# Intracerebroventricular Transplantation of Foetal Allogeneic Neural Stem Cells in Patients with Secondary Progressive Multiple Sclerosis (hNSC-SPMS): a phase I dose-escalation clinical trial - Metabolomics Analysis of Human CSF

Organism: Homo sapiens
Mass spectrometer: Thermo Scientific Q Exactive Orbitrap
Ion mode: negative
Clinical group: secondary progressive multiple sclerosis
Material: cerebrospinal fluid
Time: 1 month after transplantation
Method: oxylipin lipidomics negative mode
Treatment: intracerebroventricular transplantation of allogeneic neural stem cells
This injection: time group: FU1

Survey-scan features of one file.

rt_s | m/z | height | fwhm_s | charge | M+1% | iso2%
144 | 465.2132 | 2.1e4 | 2 | - | - | -
145 | 171.9461 | 2.2e4 | 57 | - | - | -
145 | 235.9444 | 1.3e5 | 69 | - | - | -
145 | 329.9273 | 9.1e4 | 3 | - | - | -
145 | 281.9503 | 3.1e4 | 68 | - | - | -
145 | 551.1484 | 2.5e4 | 36 | - | - | -
145 | 373.9372 | 2.3e4 | 2 | - | - | -
145 | 657.1585 | 2.3e4 | 78 | - | - | -
145 | 375.9328 | 3.4e5 | 3 | 1 | 20 | 40
145 | 340.9639 | 2.7e5 | 3 | 1 | 20 | 15
145 | 385.9618 | 2.3e5 | 2 | 1 | 20 | -
145 | 242.0377 | 2.1e5 | 3 | - | - | -
145 | 226.0065 | 1.9e5 | 3 | - | - | -
145 | 277.0158 | 1.7e5 | 3 | - | - | -
145 | 243.0357 | 1.6e5 | 3 | - | - | -
145 | 227.0042 | 1.5e5 | 3 | - | - | -
145 | 357.0081 | 1.5e5 | 3 | 1 | 16 | -
145 | 303.9891 | 1.5e5 | 72 | - | - | -
145 | 291.0161 | 1.4e5 | 3 | - | - | -
145 | 330.9354 | 1.1e5 | 3 | - | - | -
145 | 331.0090 | 1.0e5 | 3 | - | - | -
145 | 485.9778 | 9.7e4 | 3 | 1 | 25 | -
145 | 287.0447 | 9.5e4 | 3 | - | - | -
145 | 369.8977 | 8.7e4 | 3 | - | - | -
145 | 343.9619 | 7.3e4 | 3 | - | - | -
145 | 279.0128 | 6.4e4 | 3 | - | - | -
145 | 459.9992 | 5.4e4 | 3 | - | - | -
145 | 309.0141 | 5.1e4 | 2 | - | - | -
145 | 357.9667 | 4.6e4 | 2 | - | - | -
145 | 232.9978 | 4.6e4 | 141 | - | - | -
145 | 339.9558 | 4.3e4 | 3 | - | - | -
145 | 332.9323 | 4.3e4 | 2 | - | - | -
145 | 331.0711 | 4.3e4 | 2 | - | - | -
145 | 331.9242 | 3.7e4 | 2 | - | - | -
145 | 271.2282 | 3.5e4 | 94 | - | - | -
145 | 408.9516 | 3.4e4 | 2 | - | - | -
145 | 283.0863 | 3.4e4 | 1 | - | - | -
145 | 425.9157 | 3.3e4 | 3 | - | - | -
145 | 199.0219 | 3.1e4 | 74 | - | - | -
145 | 363.9086 | 3.0e4 | 3 | - | - | -
145 | 419.9593 | 3.0e4 | 2 | - | - | -
145 | 435.9443 | 2.8e4 | 1 | - | - | -
145 | 331.9339 | 2.4e4 | 4 | - | - | -
145 | 397.9978 | 2.4e4 | 2 | - | - | -
145 | 101.9325 | 2.3e4 | 7 | - | - | -
145 | 333.9332 | 2.2e4 | 1 | - | - | -
145 | 329.0135 | 2.2e4 | 2 | - | - | -
146 | 383.9824 | 1.0e5 | 3 | 1 | 28 | -
146 | 223.3747 | 7.5e4 | 2 | - | - | -
146 | 222.6795 | 7.2e4 | 2 | - | - | -
146 | 187.1334 | 5.4e4 | 51 | - | - | -
146 | 154.9953 | 3.0e4 | 81 | - | - | -
146 | 355.0284 | 2.4e4 | 2 | - | - | -
146 | 756.0735 | 2.2e4 | 1 | - | - | -
146 | 403.1977 | 2.2e4 | 3 | - | - | -
146 | 313.1662 | 2.2e4 | 36 | - | - | -
146 | 300.0256 | 1.4e5 | 2 | - | - | -
146 | 301.0235 | 9.2e4 | 3 | - | - | -
146 | 233.9466 | 4.1e4 | 66 | - | - | -
146 | 729.1792 | 3.6e4 | 97 | - | - | -
146 | 353.0138 | 3.6e4 | 2 | - | - | -
146 | 405.9254 | 4.2e4 | 3 | - | - | -
146 | 104.9267 | 2.7e4 | 65 | - | - | -
146 | 182.1180 | 2.2e4 | 52 | - | - | -
147 | 270.0788 | 1.7e5 | 2 | 1 | 18 | -
147 | 185.0422 | 2.1e4 | 81 | - | - | -
147 | 227.1287 | 4.8e4 | 70 | - | - | -
147 | 127.0386 | 2.8e4 | 3 | - | - | -
148 | 355.9693 | 3.3e4 | 2 | - | - | -
148 | 201.1128 | 1.7e5 | 8 | - | - | -
148 | 156.9984 | 3.7e4 | 94 | - | - | -
148 | 245.9834 | 2.4e4 | 69 | - | - | -
148 | 282.9952 | 2.1e4 | 6 | - | - | -
149 | 301.0061 | 1.3e5 | 3 | - | - | -
149 | 302.0054 | 2.5e4 | 2 | - | - | -
149 | 223.0946 | 2.1e4 | 6 | - | - | -
149 | 285.0898 | 3.4e4 | 2 | - | - | -
149 | 127.0389 | 3.0e4 | 6 | - | - | -
150 | 228.1604 | 2.7e5 | 3 | 1 | 13 | -
150 | 159.1018 | 9.5e4 | 6 | - | - | -
150 | 583.2570 | 3.6e4 | 2 | - | - | -
150 | 136.8935 | 3.0e4 | 56 | - | - | -
150 | 225.8971 | 2.4e4 | 60 | - | - | -
151 | 235.9261 | 1.3e5 | 71 | - | - | -
151 | 229.0539 | 8.9e4 | 3 | - | - | -
151 | 180.9231 | 4.0e4 | 86 | - | - | -
151 | 231.9675 | 2.8e4 | 70 | - | - | -
152 | 301.0237 | 6.5e4 | 3 | - | - | -
152 | 353.0140 | 2.1e4 | 2 | - | - | -
154 | 150.9146 | 3.1e4 | 126 | - | - | -
154 | 152.9776 | 5.7e4 | 71 | - | - | -
154 | 206.9724 | 4.2e4 | 70 | - | - | -
154 | 127.0387 | 3.2e4 | 3 | - | - | -
154 | 237.0440 | 3.0e4 | 3 | - | - | -
155 | 417.2134 | 3.8e4 | 7 | - | - | -
156 | 287.1505 | 2.3e4 | 15 | - | - | -
156 | 164.8353 | 2.6e4 | 39 | - | - | -
157 | 487.2554 | 5.5e4 | 3 | - | - | -
157 | 221.8423 | 2.2e4 | 49 | - | - | -
157 | 127.0389 | 2.6e4 | 10 | - | - | -
157 | 219.8453 | 3.5e4 | 50 | - | - | -
157 | 144.9423 | 2.1e4 | 66 | - | - | -
158 | 297.1474 | 3.2e4 | 3 | - | - | -
159 | 271.1555 | 5.4e4 | 9 | - | - | -
159 | 287.0448 | 3.1e5 | 3 | - | - | -
159 | 242.0379 | 2.0e5 | 3 | - | - | -
159 | 243.0358 | 1.5e5 | 3 | - | - | -
159 | 211.0461 | 1.5e5 | 3 | - | - | -
159 | 365.9040 | 1.2e5 | 3 | 1 | 26 | 70
159 | 168.9986 | 9.1e4 | 3 | - | - | -
159 | 340.9640 | 7.7e4 | 3 | - | - | -
159 | 385.9619 | 6.5e4 | 2 | - | - | -
159 | 151.9876 | 5.4e4 | 3 | - | - | -
159 | 375.9329 | 5.0e4 | 3 | - | - | -
159 | 277.0160 | 4.9e4 | 3 | - | - | -
159 | 226.9972 | 4.0e4 | 71 | - | - | -
159 | 288.0435 | 3.5e4 | 2 | - | - | -
159 | 289.0416 | 3.0e4 | 2 | - | - | -
159 | 330.9353 | 2.9e4 | 2 | - | - | -
159 | 152.9673 | 2.7e4 | 2 | - | - | -
159 | 152.9847 | 2.6e4 | 3 | - | - | -
159 | 485.9780 | 2.1e4 | 2 | - | - | -
160 | 179.9356 | 4.8e4 | 71 | - | - | -
160 | 257.9138 | 3.3e4 | 61 | - | - | -
161 | 243.0697 | 9.1e4 | 3 | - | - | -
161 | 199.1335 | 8.4e4 | 103 | - | - | -
161 | 146.9224 | 6.3e4 | 10 | - | - | -
161 | 183.9125 | 3.5e4 | 51 | - | - | -
161 | 215.1286 | 1.2e5 | 10 | 1 | 13 | -
162 | 273.1711 | 6.1e4 | 12 | - | - | -
162 | 182.9208 | 2.7e4 | 89 | - | - | -
162 | 253.9552 | 7.4e4 | 65 | - | - | -
163 | 307.8563 | 4.1e4 | 69 | - | - | -
163 | 215.8684 | 2.3e4 | 39 | - | - | -
163 | 320.8866 | 3.8e4 | 72 | - | - | -
163 | 269.1510 | 2.4e4 | 84 | - | - | -
165 | 240.9110 | 4.1e4 | 136 | - | - | -
165 | 164.9304 | 3.3e4 | 66 | - | - | -
165 | 150.9819 | 2.3e4 | 70 | - | - | -
166 | 431.2290 | 1.0e5 | 6 | 1 | 23 | -
166 | 245.0833 | 3.9e4 | 3 | - | - | -
166 | 353.1179 | 2.2e4 | 4 | - | - | -
167 | 247.9828 | 3.2e4 | 68 | - | - | -
168 | 181.8969 | 3.9e4 | 62 | - | - | -
168 | 212.9157 | 3.2e4 | 129 | - | - | -
168 | 166.0501 | 2.2e4 | 14 | - | - | -
168 | 310.1640 | 1.7e5 | 3 | 1 | 16 | -
168 | 264.1584 | 6.5e4 | 3 | - | - | -
168 | 224.0316 | 4.5e4 | 5 | - | - | -
168 | 300.1351 | 4.4e4 | 3 | - | - | -
168 | 232.9884 | 4.0e4 | 71 | - | - | -
168 | 225.1494 | 3.7e4 | 4 | - | - | -
169 | 172.8293 | 4.1e4 | 61 | - | - | -
169 | 237.0439 | 3.0e4 | 5 | - | - | -
169 | 255.8224 | 2.4e4 | 49 | - | - | -
169 | 257.8194 | 2.7e4 | 49 | - | - | -
170 | 226.9868 | 6.6e4 | 6 | - | - | -
170 | 127.0389 | 2.9e4 | 6 | - | - | -
170 | 205.9880 | 3.8e4 | 68 | - | - | -
171 | 300.0258 | 1.5e5 | 3 | - | - | -
171 | 301.0236 | 1.0e5 | 3 | - | - | -
171 | 225.0074 | 1.0e5 | 3 | - | - | -
171 | 146.9224 | 6.0e4 | 5 | - | - | -
171 | 353.0140 | 4.7e4 | 3 | - | - | -
171 | 345.0323 | 4.7e4 | 3 | - | - | -
171 | 239.9494 | 4.6e4 | 68 | - | - | -
171 | 367.0141 | 4.1e4 | 2 | - | - | -
171 | 229.8741 | 2.2e4 | 70 | - | - | -
172 | 230.9554 | 2.1e4 | 55 | - | - | -
173 | 251.0962 | 2.7e4 | 7 | - | - | -
173 | 168.8355 | 5.3e4 | 74 | - | - | -
173 | 116.9198 | 3.2e4 | 82 | - | - | -
175 | 170.8325 | 7.9e4 | 83 | - | - | -
176 | 136.8622 | 3.0e4 | 99 | - | - | -
177 | 221.9831 | 4.6e4 | 67 | - | - | -
178 | 304.0400 | 3.9e4 | 4 | - | - | -
178 | 148.9488 | 2.1e4 | 82 | - | - | -
179 | 204.9801 | 2.4e4 | 66 | - | - | -
181 | 221.0818 | 2.0e5 | 9 | 1 | 13 | -
182 | 302.0052 | 7.2e4 | 3 | - | - | -
182 | 303.0028 | 5.0e4 | 3 | - | - | -
182 | 347.0115 | 5.0e4 | 2 | - | - | -
182 | 282.9953 | 4.7e4 | 3 | - | - | -
182 | 289.0697 | 3.8e4 | 9 | - | - | -
182 | 281.1372 | 3.7e4 | 7 | - | - | -
183 | 299.1867 | 3.1e4 | 10 | - | - | -
183 | 479.9441 | 2.5e4 | 2 | - | - | -
184 | 130.9826 | 4.0e4 | 145 | - | - | -
185 | 375.0249 | 1.8e5 | 3 | 1 | 25 | 19
185 | 357.0143 | 7.5e4 | 3 | 1 | 22 | 17
186 | 229.1444 | 1.3e5 | 6 | 1 | 11 | -
186 | 240.0638 | 2.9e4 | 43 | - | - | -
186 | 299.0441 | 3.4e5 | 3 | - | - | -
186 | 403.9462 | 3.2e5 | 3 | 1 | 27 | 45
186 | 315.0582 | 2.2e5 | 3 | - | - | -
186 | 413.9751 | 1.4e5 | 3 | 1 | 27 | -
186 | 351.0348 | 1.1e5 | 3 | 1 | 19 | 45
186 | 291.0163 | 7.0e4 | 3 | - | - | -
186 | 385.0216 | 5.0e4 | 3 | - | - | -
186 | 300.0429 | 4.9e4 | 3 | - | - | -
186 | 316.0575 | 3.9e4 | 3 | - | - | -
186 | 439.1532 | 3.8e4 | 10 | - | - | -
186 | 368.9773 | 3.7e4 | 3 | - | - | -
186 | 127.0389 | 3.1e4 | 27 | - | - | -
186 | 439.9230 | 2.9e4 | 3 | - | - | -
186 | 317.0547 | 2.8e4 | 3 | - | - | -
186 | 401.9508 | 2.4e4 | 2 | - | - | -
187 | 239.0925 | 7.7e4 | 3 | - | - | -
187 | 195.1022 | 2.6e4 | 4 | - | - | -
188 | 249.1134 | 5.3e4 | 6 | - | - | -
188 | 331.1766 | 2.3e4 | 2 | - | - | -
189 | 256.1920 | 3.6e4 | 3 | - | - | -
189 | 218.1187 | 2.2e4 | 2 | - | - | -
190 | 221.1182 | 1.1e5 | 7 | - | - | -
190 | 289.1062 | 3.1e4 | 7 | - | - | -
191 | 259.1191 | 2.4e4 | 4 | - | - | -
192 | 223.1338 | 2.3e5 | 2 | 1 | 12 | -
192 | 215.1650 | 5.5e4 | 13 | - | - | -
193 | 315.1816 | 8.2e4 | 4 | 1 | 17 | -
193 | 209.1544 | 1.3e5 | 4 | 1 | 13 | -
193 | 253.1447 | 7.1e4 | 4 | - | - | -
195 | 479.9443 | 2.8e4 | 6 | - | - | -
196 | 373.0455 | 3.6e5 | 5 | 1 | 26 | 17
196 | 193.0864 | 1.2e5 | 3 | - | - | -
196 | 299.0268 | 3.1e5 | 5 | - | - | -
196 | 300.0257 | 6.2e4 | 6 | - | - | -
196 | 301.0237 | 5.2e4 | 5 | - | - | -
196 | 427.0326 | 3.7e4 | 3 | - | - | -
196 | 217.1123 | 2.6e4 | 54 | - | - | -
196 | 283.1919 | 2.2e4 | 29 | - | - | -
197 | 413.9749 | 2.7e5 | 3 | 1 | 28 | 13
197 | 684.0355 | 1.4e5 | 2 | 1 | 53 | -
197 | 439.9229 | 9.1e4 | 3 | 1 | 30 | 73
197 | 292.0153 | 7.7e4 | 2 | - | - | -
197 | 297.5818 | 6.9e4 | 2 | - | - | -
197 | 255.0545 | 6.1e4 | 2 | - | - | -
197 | 401.9510 | 5.1e4 | 3 | - | - | -
197 | 405.0894 | 4.0e4 | 2 | - | - | -
197 | 355.0289 | 3.9e4 | 2 | - | - | -
197 | 559.9967 | 3.8e4 | 2 | - | - | -
197 | 371.0660 | 3.7e4 | 11 | - | - | -
197 | 383.0329 | 3.5e4 | 2 | - | - | -
197 | 215.0535 | 3.1e4 | 28 | - | - | -
197 | 405.0273 | 3.1e4 | 2 | - | - | -
197 | 223.3758 | 2.7e4 | 3 | - | - | -
197 | 411.9796 | 2.7e4 | 2 | - | - | -
197 | 447.0642 | 2.3e4 | 4 | - | - | -
197 | 385.0232 | 2.8e5 | 2 | 1 | 20 | 13
197 | 300.0434 | 2.8e5 | 2 | - | - | -
197 | 316.0571 | 2.0e5 | 2 | - | - | -
197 | 686.0116 | 1.8e5 | 2 | 1 | 59 | 34
197 | 368.9771 | 1.6e5 | 2 | 1 | 24 | 46
197 | 329.2335 | 1.3e5 | 4 | - | - | -
197 | 180.9727 | 1.3e5 | 71 | - | - | -
197 | 287.0446 | 1.2e5 | 2 | - | - | -
197 | 269.2126 | 1.1e5 | 149 | - | - | -
197 | 301.0407 | 9.9e4 | 2 | - | - | -
197 | 272.9926 | 9.3e4 | 3 | - | - | -
197 | 434.9912 | 9.3e4 | 2 | - | - | -
197 | 301.0057 | 8.7e4 | 3 | - | - | -
197 | 208.9753 | 8.4e4 | 2 | - | - | -
197 | 296.5099 | 7.0e4 | 2 | - | - | -
197 | 359.0220 | 6.9e4 | 2 | - | - | -
197 | 454.9817 | 6.8e4 | 2 | - | - | -
197 | 245.9965 | 5.2e4 | 2 | - | - | -
197 | 371.9752 | 5.1e4 | 2 | - | - | -
197 | 316.4448 | 5.0e4 | 2 | - | - | -
197 | 317.6263 | 5.0e4 | 2 | - | - | -
197 | 420.9583 | 4.9e4 | 2 | - | - | -
197 | 293.0129 | 4.7e4 | 2 | - | - | -
197 | 406.9311 | 4.7e4 | 2 | - | - | -
197 | 593.1230 | 4.7e4 | 132 | - | - | -
197 | 405.0529 | 4.3e4 | 2 | - | - | -
197 | 451.9309 | 4.3e4 | 2 | - | - | -
197 | 246.9942 | 3.9e4 | 2 | - | - | -
197 | 264.0304 | 3.7e4 | 48 | - | - | -
197 | 453.0128 | 3.5e4 | 2 | - | - | -
197 | 282.9950 | 3.4e4 | 2 | - | - | -
197 | 458.0012 | 3.3e4 | 2 | - | - | -
197 | 436.9694 | 3.2e4 | 1 | - | - | -
197 | 446.9942 | 3.2e4 | 2 | - | - | -
197 | 507.0302 | 3.2e4 | 1 | - | - | -
197 | 393.0535 | 3.2e4 | 2 | - | - | -
197 | 222.6788 | 2.9e4 | 3 | - | - | -
197 | 433.9650 | 2.6e4 | 1 | - | - | -
197 | 583.1389 | 2.5e4 | 87 | - | - | -
197 | 280.9877 | 2.4e4 | 2 | - | - | -
197 | 359.0032 | 2.4e4 | 1 | - | - | -
197 | 172.9572 | 2.4e4 | 13 | - | - | -
197 | 210.9550 | 2.3e4 | 1 | - | - | -
197 | 367.0350 | 2.2e4 | 2 | - | - | -
197 | 320.0329 | 2.0e5 | 2 | - | - | -
197 | 416.9619 | 1.7e5 | 2 | 1 | 27 | 47
197 | 461.9600 | 1.3e5 | 2 | 1 | 31 | 48
197 | 375.0247 | 1.3e5 | 2 | 1 | 23 | 19
197 | 357.0152 | 1.1e5 | 2 | 1 | 30 | -
197 | 227.1651 | 1.0e5 | 7 | - | - | -
197 | 154.9463 | 8.0e4 | 3 | - | - | -
197 | 527.0208 | 7.6e4 | 1 | - | - | -
197 | 419.9606 | 7.3e4 | 2 | - | - | -
197 | 321.0302 | 7.1e4 | 2 | - | - | -
197 | 227.9859 | 7.1e4 | 2 | - | - | -
197 | 421.0846 | 6.8e4 | 2 | 1 | 31 | -
197 | 228.9834 | 6.7e4 | 2 | - | - | -
197 | 145.9298 | 6.6e4 | 4 | - | - | -
197 | 561.9754 | 5.8e4 | 2 | - | - | -
197 | 441.9026 | 5.6e4 | 2 | - | - | -
197 | 159.9748 | 5.1e4 | 79 | - | - | -
197 | 400.9894 | 4.8e4 | 2 | - | - | -
197 | 399.0102 | 4.4e4 | 2 | - | - | -
197 | 158.8923 | 4.2e4 | 149 | - | - | -
197 | 408.9307 | 4.1e4 | 2 | - | - | -
197 | 431.0309 | 3.8e4 | 3 | - | - | -
197 | 443.8992 | 3.7e4 | 2 | - | - | -
197 | 250.9819 | 3.7e4 | 68 | - | - | -
197 | 397.0035 | 3.2e4 | 2 | - | - | -
197 | 215.0045 | 3.2e4 | 3 | - | - | -
197 | 271.1917 | 3.0e4 | 9 | - | - | -
197 | 459.9801 | 2.9e4 | 2 | - | - | -
197 | 409.9316 | 2.8e4 | 1 | - | - | -
197 | 529.9473 | 2.6e4 | 2 | - | - | -
197 | 285.9426 | 2.3e4 | 53 | - | - | -
197 | 486.9496 | 2.2e4 | 1 | - | - | -
198 | 407.9403 | 4.0e4 | 3 | - | - | -
198 | 216.1239 | 3.8e4 | 145 | - | - | -
198 | 139.0060 | 3.7e4 | 73 | - | - | -
198 | 484.9494 | 3.2e4 | 2 | - | - | -
198 | 178.9484 | 2.8e4 | 86 | - | - | -
198 | 204.9400 | 2.8e4 | 62 | - | - | -
198 | 160.9750 | 2.3e4 | 6 | - | - | -
198 | 730.1797 | 2.2e4 | 8 | 1 | 74 | -
198 | 261.0986 | 3.1e4 | 8 | - | - | -
199 | 253.2174 | 3.8e4 | 52 | - | - | -
200 | 177.0914 | 3.1e4 | 4 | - | - | -
200 | 183.9124 | 2.8e4 | 4 | - | - | -
200 | 115.9195 | 2.2e5 | 88 | - | - | -
200 | 374.2452 | 2.9e4 | 2 | - | - | -
200 | 420.2509 | 2.2e4 | 2 | - | - | -
201 | 219.8453 | 2.2e4 | 4 | - | - | -
202 | 397.2209 | 2.1e4 | 3 | - | - | -
202 | 146.9224 | 7.5e4 | 28 | - | - | -
202 | 160.8919 | 7.2e4 | 150 | - | - | -
202 | 512.2691 | 4.7e4 | 2 | - | - | -
203 | 363.9248 | 3.3e5 | 11 | - | - | -
203 | 375.9500 | 3.1e5 | 8 | - | - | -
203 | 329.2336 | 2.3e5 | 5 | - | - | -
203 | 353.0134 | 1.6e5 | 1 | - | - | -
203 | 600.0257 | 2.0e5 | 4 | - | - | -
203 | 330.9525 | 1.9e5 | 6 | - | - | -
203 | 206.9962 | 3.6e5 | 2 | - | - | -
203 | 530.0427 | 3.6e5 | 3 | 1 | 41 | -
203 | 243.0354 | 3.3e5 | 3 | - | - | -
203 | 509.1188 | 2.4e5 | 126 | - | - | -
203 | 375.0240 | 1.5e5 | 5 | - | - | -
203 | 384.9497 | 1.3e5 | 4 | - | - | -
203 | 150.9877 | 1.2e5 | 3 | - | - | -
204 | 439.9226 | 2.5e5 | 3 | - | - | -
204 | 309.0316 | 1.6e5 | 4 | - | - | -
204 | 222.3171 | 1.6e5 | 3 | - | - | -
204 | 320.9854 | 1.4e5 | 3 | - | - | -
204 | 463.1130 | 3.4e5 | 26 | 1 | 32 | -
204 | 608.0362 | 3.4e5 | 2 | 1 | 40 | -
204 | 351.0344 | 3.3e5 | 2 | - | - | -
204 | 100.9322 | 2.9e5 | 8 | - | - | -
204 | 340.9810 | 2.7e5 | 5 | - | - | -
204 | 241.4476 | 2.6e5 | 2 | - | - | -
204 | 310.9894 | 2.5e5 | 3 | - | - | -
204 | 463.2340 | 1.9e5 | 9 | - | - | -
204 | 357.0138 | 1.7e5 | 2 | - | - | -
204 | 382.9494 | 1.2e5 | 3 | - | - | -
204 | 143.0704 | 1.2e5 | 175 | - | - | -
204 | 166.0431 | 1.0e5 | 5 | - | - | -
204 | 150.0078 | 3.0e5 | 3 | - | - | -
204 | 192.9805 | 2.6e5 | 2 | - | - | -
204 | 221.0483 | 2.0e5 | 3 | - | - | -
204 | 151.0052 | 1.9e5 | 3 | - | - | -
204 | 158.9776 | 1.7e5 | 107 | - | - | -
204 | 449.9514 | 1.7e5 | 2 | - | - | -
204 | 224.6712 | 1.5e5 | 4 | - | - | -
204 | 536.0347 | 1.5e5 | 2 | - | - | -
205 | 277.0335 | 2.4e5 | 4 | - | - | -
205 | 294.9942 | 2.0e5 | 5 | - | - | -
205 | 381.9665 | 1.9e5 | 5 | - | - | -
205 | 353.0308 | 1.6e5 | 1 | - | - | -
205 | 164.9265 | 1.6e5 | 94 | - | - | -
205 | 185.1177 | 1.4e5 | 106 | - | - | -
205 | 383.0106 | 1.9e5 | 5 | - | - | -
205 | 162.8926 | 1.2e5 | 101 | - | - | -
206 | 123.0551 | 1.1e5 | 25 | - | - | -
206 | 497.0929 | 1.1e5 | 26 | - | - | -
206 | 381.9505 | 9.0e4 | 2 | - | - | -
206 | 151.0501 | 7.3e4 | 4 | - | - | -
206 | 365.9215 | 2.7e5 | 7 | - | - | -
206 | 223.6767 | 2.2e5 | 2 | - | - | -
206 | 355.9869 | 1.8e5 | 6 | - | - | -
206 | 430.0060 | 1.6e5 | 5 | - | - | -
206 | 385.9785 | 1.2e5 | 4 | - | - | -
206 | 135.0440 | 9.3e4 | 25 | - | - | -
206 | 201.0376 | 8.4e4 | 26 | - | - | -
206 | 601.0268 | 7.9e4 | 2 | - | - | -
